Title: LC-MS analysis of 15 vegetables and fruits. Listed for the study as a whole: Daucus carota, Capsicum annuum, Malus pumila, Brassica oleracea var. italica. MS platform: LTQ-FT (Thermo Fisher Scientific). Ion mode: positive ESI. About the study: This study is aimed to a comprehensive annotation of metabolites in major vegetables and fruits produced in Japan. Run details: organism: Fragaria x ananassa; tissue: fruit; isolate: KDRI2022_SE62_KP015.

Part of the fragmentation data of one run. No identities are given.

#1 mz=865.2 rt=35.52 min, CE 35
mz:
541.1 542.2 703.2 704.2
RA:
201 88 999 420

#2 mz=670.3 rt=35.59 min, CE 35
mz:
191.0 203.1 207.1 229.1 233.0 257.1 287.2 311.1 313.2 331.1 343.1 379.2 421.2 626.3
RA:
134 138 270 205 175 246 179 128 296 999 196 370 160 281

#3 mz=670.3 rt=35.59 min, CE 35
mz:
190.9 203.1 207.0 229.0 233.0 257.1 287.1 313.1 331.1 332.2 343.1 379.1 421.2 626.2
RA:
151 160 306 186 242 189 160 318 999 191 217 410 140 334

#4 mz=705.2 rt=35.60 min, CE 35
mz:
407.3 525.2 543.2
RA:
32 30 999

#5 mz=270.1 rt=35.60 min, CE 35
mz:
121.9 131.0 148.9 224.0 252.0 252.9
RA:
217 63 999 27 241 227

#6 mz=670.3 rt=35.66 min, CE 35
mz:
191.1 203.1 207.1 229.0 233.1 257.1 275.1 287.2 313.2 331.1 343.2 355.1 379.1 626.1
RA:
135 134 214 173 203 168 131 146 268 999 209 111 433 175

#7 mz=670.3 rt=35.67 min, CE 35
mz:
191.0 203.0 207.0 229.1 233.0 257.0 275.1 287.1 313.1 331.1 332.1 343.1 379.1 626.2
RA:
148 142 293 192 265 248 190 175 301 999 220 232 487 349

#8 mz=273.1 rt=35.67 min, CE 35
mz:
106.9 118.9 123.0 138.9 146.8 150.9 231.1 243.1 245.1 255.1
RA:
77 999 250 44 665 539 36 246 167 162

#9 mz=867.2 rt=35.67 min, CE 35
mz:
407.2 409.1 425.1 453.0 535.3 541.1 542.2 577.0 579.2 697.2 703.1 704.2 705.2 715.1
RA:
80 90 118 117 100 108 205 473 275 82 232 999 276 155

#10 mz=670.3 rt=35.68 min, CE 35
mz:
207.0 229.1 233.0 234.1 258.1 275.1 314.3 331.0 332.1 333.2 379.3 380.2 627.3 628.2
RA:
340 238 272 247 289 206 254 933 999 314 227 474 340 328

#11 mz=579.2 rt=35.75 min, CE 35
mz:
271.1 433.2
RA:
999 230

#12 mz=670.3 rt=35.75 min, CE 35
mz:
191.0 203.0 207.0 229.2 233.0 257.0 287.1 311.1 313.2 331.1 332.1 343.2 379.1 626.2
RA:
148 166 299 150 248 216 130 154 220 999 226 170 427 302

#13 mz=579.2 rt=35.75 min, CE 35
mz:
271.0 272.1 433.1 434.2
RA:
999 152 214 43

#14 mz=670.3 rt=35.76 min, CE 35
mz:
207.1 229.1 233.2 257.0 313.2 314.2 331.1 332.1 333.1 379.1 380.1 381.2 627.5 628.3
RA:
329 331 286 266 282 245 876 999 726 413 364 320 240 601

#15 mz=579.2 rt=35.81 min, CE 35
mz:
271.0 433.2
RA:
999 208

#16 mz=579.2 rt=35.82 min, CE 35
mz:
271.1 272.1 433.1 434.1
RA:
999 171 214 53

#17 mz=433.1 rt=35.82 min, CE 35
mz:
271.0
RA:
999

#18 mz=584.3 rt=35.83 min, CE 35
mz:
189.0 207.1 273.1 275.1 287.2 291.1 293.2 309.0 310.9 313.2 331.0 343.1 457.2 469.2
RA:
154 554 130 48 88 155 41 61 50 217 999 223 57 56

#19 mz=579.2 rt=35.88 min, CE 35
mz:
271.1 433.1
RA:
999 212

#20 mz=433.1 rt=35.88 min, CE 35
mz:
271.0
RA:
999

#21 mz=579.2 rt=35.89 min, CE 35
mz:
271.0 272.1 433.1 434.2
RA:
999 176 213 43

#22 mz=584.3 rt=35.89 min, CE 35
mz:
189.1 207.1 273.1 275.1 287.1 291.1 305.2 309.1 311.0 313.1 331.1 343.2 457.2 469.2
RA:
167 473 114 46 80 160 43 51 65 192 999 186 68 61

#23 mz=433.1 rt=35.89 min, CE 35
mz:
271.1 272.1
RA:
780 999

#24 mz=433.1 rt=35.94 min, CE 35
mz:
271.1 272.0
RA:
976 999

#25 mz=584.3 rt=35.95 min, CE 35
mz:
179.0 189.0 207.0 273.2 287.1 291.1 299.1 309.1 311.1 313.2 331.0 343.1 457.1 469.2
RA:
50 171 528 91 109 207 47 81 76 167 999 219 64 71

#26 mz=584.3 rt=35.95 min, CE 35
mz:
189.0 207.0 208.1 273.1 287.0 291.1 309.1 313.1 331.1 332.0 343.1 344.1 457.2 469.1
RA:
177 594 63 99 84 171 69 188 999 211 209 72 61 48

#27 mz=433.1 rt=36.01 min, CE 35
mz:
271.1 272.1
RA:
630 999

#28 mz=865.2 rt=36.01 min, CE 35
mz:
289.1 541.1 557.1 577.3 676.6 683.2 701.3 702.3 703.3 712.1 713.2 718.5 827.9 847.3
RA:
27 234 63 31 48 39 113 201 999 61 141 31 26 55

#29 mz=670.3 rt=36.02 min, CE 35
mz:
191.0 207.1 229.1 233.0 257.1 275.0 287.1 313.1 331.2 343.1 355.1 379.2 421.3 451.3
RA:
123 246 144 271 179 140 163 200 999 191 133 482 144 136

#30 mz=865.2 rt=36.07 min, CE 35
mz:
453.4 514.7 539.2 540.2 541.1 556.0 557.1 577.2 702.3 703.3 707.7 743.2 829.4
RA:
29 30 82 27 258 33 28 22 266 999 47 22 67

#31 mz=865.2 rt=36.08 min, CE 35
mz:
424.9 539.7 541.2 542.2 575.2 577.1 629.5 652.9 693.3 703.2 704.2 737.3 848.2
RA:
25 55 88 46 28 43 21 39 23 999 479 50 31

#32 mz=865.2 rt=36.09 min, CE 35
mz:
311.2 409.2 425.2 450.9 517.2 543.4 559.1 577.0 579.2 697.2 699.3 704.3 705.2 715.2
RA:
130 412 199 192 374 194 242 999 444 174 377 451 566 561

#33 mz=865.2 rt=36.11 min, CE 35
mz:
539.2 540.4 541.3 702.3 703.2
RA:
22 48 316 231 999

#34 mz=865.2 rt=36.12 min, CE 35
mz:
271.1 433.2 541.3 542.1 577.4 701.0 703.1 704.3 737.3
RA:
40 37 111 35 27 53 999 619 34

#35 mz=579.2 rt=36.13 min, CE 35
mz:
247.0 271.0 289.1 291.1 301.0 303.1 409.1 427.1 433.1 453.1
RA:
29 999 31 77 31 23 80 193 210 44

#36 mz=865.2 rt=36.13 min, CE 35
mz:
397.4 407.3 409.2 425.0 437.1 451.2 542.3 577.1 579.0 701.2 703.4 704.1 705.2 741.4
RA:
125 127 344 228 119 123 194 999 335 119 203 747 891 116

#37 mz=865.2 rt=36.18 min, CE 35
mz:
541.3 542.3 703.2 704.3
RA:
211 106 999 432

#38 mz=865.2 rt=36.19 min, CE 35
mz:
397.2 407.1 425.0 437.1 541.2 542.2 559.1 577.0 579.0 697.0 703.2 704.2 705.3 715.1
RA:
109 69 140 104 113 233 143 418 217 150 274 999 701 111

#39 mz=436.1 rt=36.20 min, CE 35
mz:
271.1 272.0 273.0 274.1
RA:
489 822 999 608

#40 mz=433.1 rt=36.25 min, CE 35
mz:
271.0
RA:
999

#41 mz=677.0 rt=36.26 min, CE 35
mz:
285.1 386.0 481.2 487.6 488.4 515.0 547.8 562.5 569.6 611.0 623.2 635.1 659.1 665.5
RA:
101 204 99 169 126 100 267 166 114 203 136 289 999 440

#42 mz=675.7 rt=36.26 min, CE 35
mz:
474.5 482.0 487.1 488.2 513.0 516.0 543.1 547.1 563.4 588.9 634.1 651.3 658.4 665.8
RA:
91 97 999 138 157 198 73 80 110 97 520 90 166 107

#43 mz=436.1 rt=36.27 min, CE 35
mz:
271.0 272.0 273.1 274.0
RA:
466 875 999 687

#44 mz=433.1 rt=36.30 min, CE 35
mz:
271.1
RA:
999

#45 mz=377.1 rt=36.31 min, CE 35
mz:
111.0 126.9 128.9 213.0 230.8 341.1 359.0
RA:
24 38 999 80 181 515 49

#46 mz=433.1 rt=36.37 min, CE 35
mz:
271.0
RA:
999

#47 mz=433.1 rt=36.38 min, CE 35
mz:
271.1 272.0
RA:
588 999

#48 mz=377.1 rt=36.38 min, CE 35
mz:
127.0 128.9 213.0 230.9 341.1 359.0
RA:
44 999 83 202 519 36

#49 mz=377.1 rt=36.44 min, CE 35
mz:
127.0 128.9 213.0 230.9 341.1
RA:
51 999 78 189 472

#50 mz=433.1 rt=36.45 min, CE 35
mz:
271.1 272.1
RA:
999 522

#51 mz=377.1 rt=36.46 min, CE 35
mz:
110.1 126.9 128.0 128.9 129.9 213.1 214.1 230.9 231.9 238.1 268.2 342.0 360.1
RA:
28 58 57 999 717 72 46 124 147 30 22 930 76

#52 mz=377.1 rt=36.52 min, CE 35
mz:
111.9 127.0 127.9 128.9 130.0 213.0 214.1 230.9 232.0 342.1 359.7
RA:
20 59 22 999 748 44 66 101 115 987 44

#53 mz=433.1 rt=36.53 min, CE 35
mz:
271.1 272.1
RA:
999 703

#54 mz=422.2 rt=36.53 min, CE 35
mz:
377.0
RA:
999

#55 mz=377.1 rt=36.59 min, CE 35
mz:
109.0 127.0 129.0 129.9 213.0 214.1 231.0 232.0 342.1 360.1
RA:
21 41 999 534 85 99 98 176 725 99

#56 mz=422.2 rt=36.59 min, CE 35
mz:
377.0
RA:
999

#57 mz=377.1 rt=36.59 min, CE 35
mz:
126.8 128.9 129.9 131.0 212.9 214.0 215.0 230.9 232.1 233.0 341.1 343.1 361.0
RA:
57 999 293 461 69 28 99 111 93 146 56 728 57

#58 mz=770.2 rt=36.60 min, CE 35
mz:
235.4 461.9 538.7 549.2 553.4 584.5 593.3 609.9 641.4 653.1 705.2 739.1 751.7 753.6
RA:
535 496 374 293 468 477 575 293 708 683 446 999 373 479

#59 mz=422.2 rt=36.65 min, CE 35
mz:
377.0
RA:
999

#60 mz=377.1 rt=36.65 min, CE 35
mz:
126.9 128.9 129.9 130.9 213.0 214.0 214.9 230.9 231.8 232.9 341.1 343.1 361.0
RA:
62 999 290 390 76 35 64 92 57 156 96 730 118

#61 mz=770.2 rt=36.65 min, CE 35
mz:
289.1 376.1 479.3 519.5 521.7 602.1 607.1 608.3 624.2 640.2 677.3 743.3 751.7 760.6
RA:
248 185 325 186 321 490 508 409 584 790 367 274 999 641

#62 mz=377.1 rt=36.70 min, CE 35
mz:
109.0 127.0 128.9 129.9 131.0 212.9 214.0 215.0 231.0 232.2 233.1 341.2 343.0 361.0
RA:
49 26 999 336 266 92 43 71 100 94 237 99 811 117

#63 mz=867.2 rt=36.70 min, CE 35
mz:
397.2 398.1 407.2 408.1 425.0 426.1 427.1 560.1 577.1 578.1 579.0 580.0 698.1 716.2
RA:
206 189 231 240 204 241 195 230 704 999 543 232 297 257

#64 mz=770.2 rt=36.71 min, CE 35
mz:
412.3 439.0 581.0 593.0 623.5 640.8 641.7 669.8 678.0 686.6 687.6 688.5 735.3 760.5
RA:
325 999 524 312 363 672 427 544 389 499 361 362 495 771

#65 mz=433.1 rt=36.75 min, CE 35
mz:
271.0
RA:
999

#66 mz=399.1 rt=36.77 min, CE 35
mz:
151.0 227.0 271.0 313.2 355.1
RA:
21 49 54 90 999

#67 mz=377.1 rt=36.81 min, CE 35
mz:
127.0 128.9 213.0 230.9 341.0 359.1
RA:
37 999 95 195 508 30

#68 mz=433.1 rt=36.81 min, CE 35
mz:
271.0
RA:
999

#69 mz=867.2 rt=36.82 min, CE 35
mz:
398.2 408.3 409.1 425.2 427.2 561.0 576.9 577.9 579.0 580.0 581.1 698.3 716.2 717.2
RA:
140 186 160 183 155 139 453 726 999 167 190 146 187 350

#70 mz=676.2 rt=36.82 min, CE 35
mz:
376.6 377.3 411.1 429.1 430.9 444.5 489.6 544.5 581.7 594.8 643.7 644.7 647.2 657.4
RA:
207 999 735 287 333 344 246 390 210 487 277 261 468 892

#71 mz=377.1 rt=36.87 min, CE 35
mz:
126.9 129.0 213.0 231.0 341.0 359.0
RA:
42 999 104 180 526 42

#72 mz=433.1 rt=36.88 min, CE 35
mz:
271.0
RA:
999

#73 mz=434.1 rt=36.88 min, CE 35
mz:
271.1 272.1
RA:
999 231

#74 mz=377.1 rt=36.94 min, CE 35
mz:
126.9 128.9 213.0 231.0 341.0 359.0
RA:
38 999 87 163 533 31

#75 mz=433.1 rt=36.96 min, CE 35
mz:
271.1 272.1
RA:
999 271

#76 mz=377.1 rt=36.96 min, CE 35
mz:
126.9 128.9 130.0 213.2 214.0 230.9 232.0 342.0 360.0
RA:
29 999 667 74 67 87 154 760 133

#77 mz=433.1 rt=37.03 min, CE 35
mz:
271.0 272.1
RA:
999 543

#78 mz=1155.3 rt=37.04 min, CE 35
mz:
425.2 577.2 579.0 699.2 715.2 848.0 864.9 866.6 967.2 985.1 992.1 1003.1 1029.3 1047.8
RA:
486 543 842 557 683 929 703 914 640 852 655 656 999 627

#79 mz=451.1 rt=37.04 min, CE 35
mz:
271.1 289.0 313.2 331.3 363.9 396.8 415.2 433.2
RA:
38 895 20 26 32 26 122 999

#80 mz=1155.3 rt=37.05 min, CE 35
mz:
409.2 427.1 535.2 577.1 579.1 697.3 714.9 865.2 867.0 877.1 969.2 985.1 1003.2 1028.9
RA:
122 126 94 432 577 79 70 66 999 162 71 294 171 65

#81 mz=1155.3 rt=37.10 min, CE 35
mz:
449.0 453.1 575.4 577.0 579.0 739.4 867.2 984.7 985.4 992.4 993.3 1002.0 1070.0 1093.1
RA:
405 468 903 800 584 693 999 664 411 522 748 821 682 681

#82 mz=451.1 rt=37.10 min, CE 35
mz:
287.3 288.3 289.1 313.0 331.1 397.0 415.2 433.2
RA:
41 58 919 26 66 23 101 999

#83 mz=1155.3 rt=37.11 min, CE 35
mz:
425.2 453.2 577.0 579.1 589.0 715.3 842.2 864.6 867.0 877.6 985.1 987.3 1003.2 1029.2
RA:
150 92 840 513 90 181 90 421 999 181 318 168 389 108

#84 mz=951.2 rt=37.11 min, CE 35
mz:
541.2 651.2 703.2 745.2 789.2 813.1 907.2
RA:
110 94 71 156 999 35 51

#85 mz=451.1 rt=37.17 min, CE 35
mz:
287.2 289.0 313.4 331.1 343.1 415.2 423.4 432.6 433.2
RA:
41 859 29 72 26 108 23 94 999

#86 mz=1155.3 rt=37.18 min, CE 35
mz:
424.7 577.2 595.4 643.0 701.2 702.2 721.1 845.2 864.3 866.3 867.1 984.0 992.4 1003.1
RA:
175 227 182 169 168 300 311 223 175 215 274 308 338 999

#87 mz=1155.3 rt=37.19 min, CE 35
mz:
379.4 409.3 425.1 559.4 577.1 579.1 596.0 739.1 865.2 866.7 867.5 883.6 985.2 1002.9
RA:
157 244 157 163 394 771 177 194 273 999 158 189 265 317

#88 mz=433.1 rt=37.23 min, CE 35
mz:
271.0
RA:
999

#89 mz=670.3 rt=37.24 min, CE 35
mz:
207.1 273.2 287.2 291.2 313.2 331.0 343.2 379.2 421.1 439.1 451.3 469.2 543.2 626.2
RA:
320 177 104 188 209 999 247 215 162 166 180 117 106 97

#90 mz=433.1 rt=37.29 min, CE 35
mz:
271.0
RA:
999

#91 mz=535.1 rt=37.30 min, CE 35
mz:
287.1 288.1 450.3 492.2
RA:
794 999 27 45
